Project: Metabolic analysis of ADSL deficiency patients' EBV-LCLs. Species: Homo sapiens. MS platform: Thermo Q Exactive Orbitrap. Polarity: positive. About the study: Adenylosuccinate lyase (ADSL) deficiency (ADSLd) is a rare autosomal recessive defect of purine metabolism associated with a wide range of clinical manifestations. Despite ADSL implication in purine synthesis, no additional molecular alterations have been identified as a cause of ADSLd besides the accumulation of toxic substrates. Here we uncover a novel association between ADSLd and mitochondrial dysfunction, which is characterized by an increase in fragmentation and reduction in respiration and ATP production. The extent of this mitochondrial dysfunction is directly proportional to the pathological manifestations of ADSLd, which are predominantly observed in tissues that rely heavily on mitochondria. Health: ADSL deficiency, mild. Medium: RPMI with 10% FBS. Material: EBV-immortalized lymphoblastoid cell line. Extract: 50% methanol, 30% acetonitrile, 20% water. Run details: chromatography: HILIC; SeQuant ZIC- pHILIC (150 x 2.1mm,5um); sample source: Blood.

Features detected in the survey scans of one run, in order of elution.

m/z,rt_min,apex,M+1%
212.011,10.31,1.1e5,-
216.066,10.33,9.2e5,-
275.103,10.33,4.7e5,-
345.076,10.33,4.0e5,-
513.127,10.33,3.9e5,-
252.997,10.33,3.0e5,-
157.061,10.33,2.0e5,-
186.124,10.33,1.8e5,-
339.621,10.35,3.1e5,-
427.154,10.35,2.5e5,-
331.060,10.35,1.9e5,-
491.145,10.35,1.9e5,-
236.081,10.35,1.7e5,-
681.175,10.35,1.6e5,-
133.080,10.35,1.5e5,-
447.160,10.35,1.5e5,-
156.102,10.35,1.2e5,-
82.053,10.37,3.9e5,-
388.112,10.37,3.1e5,-
88.112,10.37,2.1e5,-
212.112,10.37,1.8e5,-
138.066,10.37,1.8e5,-
499.111,10.37,1.7e5,-
163.054,10.37,1.4e5,-
256.175,10.37,1.4e5,-
248.170,10.37,1.4e5,-
461.138,10.37,1.1e5,-
364.342,10.37,1.1e5,-
101.068,10.37,8.6e4,-
656.252,10.40,2.3e5,-
80.049,10.40,2.2e5,-
610.183,10.40,1.5e5,55
496.421,10.40,1.5e5,-
213.123,10.40,1.4e5,-
226.107,10.40,1.1e5,-
112.076,10.40,1.0e5,-
104.082,10.40,1.0e5,-
213.022,10.42,1.8e5,-
170.118,10.42,1.4e5,-
232.040,10.42,1.4e5,-
332.005,10.42,1.3e5,-
231.033,10.42,1.2e5,-
182.081,10.42,1.2e5,-
185.092,10.42,1.2e5,-
170.129,10.42,1.1e5,-
95.024,10.42,1.0e5,-
125.084,10.42,1.0e5,-
166.086,10.42,9.5e4,-
126.055,10.44,3.2e5,-
300.202,10.44,2.1e5,-
202.180,10.44,1.9e5,-
104.081,10.44,1.9e5,-
131.082,10.44,1.8e5,-
251.070,10.44,1.7e5,-
82.065,10.44,1.4e5,-
114.055,10.44,1.3e5,-
126.137,10.44,1.2e5,-
246.133,10.44,1.2e5,-
205.108,10.44,1.2e5,-
217.017,10.44,1.1e5,-
217.118,10.44,1.1e5,-
137.984,10.44,9.4e4,-
225.123,10.44,9.4e4,-
235.154,10.44,8.9e4,-
142.123,10.44,8.5e4,-
104.067,10.46,3.4e5,-
104.074,10.46,3.0e5,-
127.087,10.46,2.7e5,-
100.112,10.46,2.5e5,-
130.159,10.46,2.3e5,-
173.092,10.46,2.0e5,-
208.108,10.46,1.8e5,-
135.102,10.46,1.8e5,-
138.055,10.46,1.8e5,-
139.050,10.46,1.7e5,-
187.108,10.46,1.5e5,-
151.032,10.46,1.5e5,-
167.082,10.46,1.5e5,-
94.065,10.46,1.3e5,-
152.071,10.46,1.3e5,-
144.102,10.46,1.2e5,-
174.087,10.46,1.2e5,-
168.065,10.46,1.2e5,-
104.066,10.46,1.2e5,-
228.269,10.46,1.2e5,-
123.092,10.46,1.1e5,-
199.007,10.46,1.1e5,-
168.123,10.46,1.0e5,-
105.953,10.46,1.0e5,-
160.181,10.46,9.7e4,-
110.060,10.46,9.7e4,-
74.060,10.46,9.6e4,-
229.118,10.46,9.5e4,-
231.134,10.46,9.4e4,-
290.161,10.46,9.1e4,-
188.128,10.46,9.0e4,-
131.118,10.46,8.9e4,-
254.139,10.46,8.2e4,-
273.167,10.46,8.1e4,-
104.064,10.46,7.9e4,-
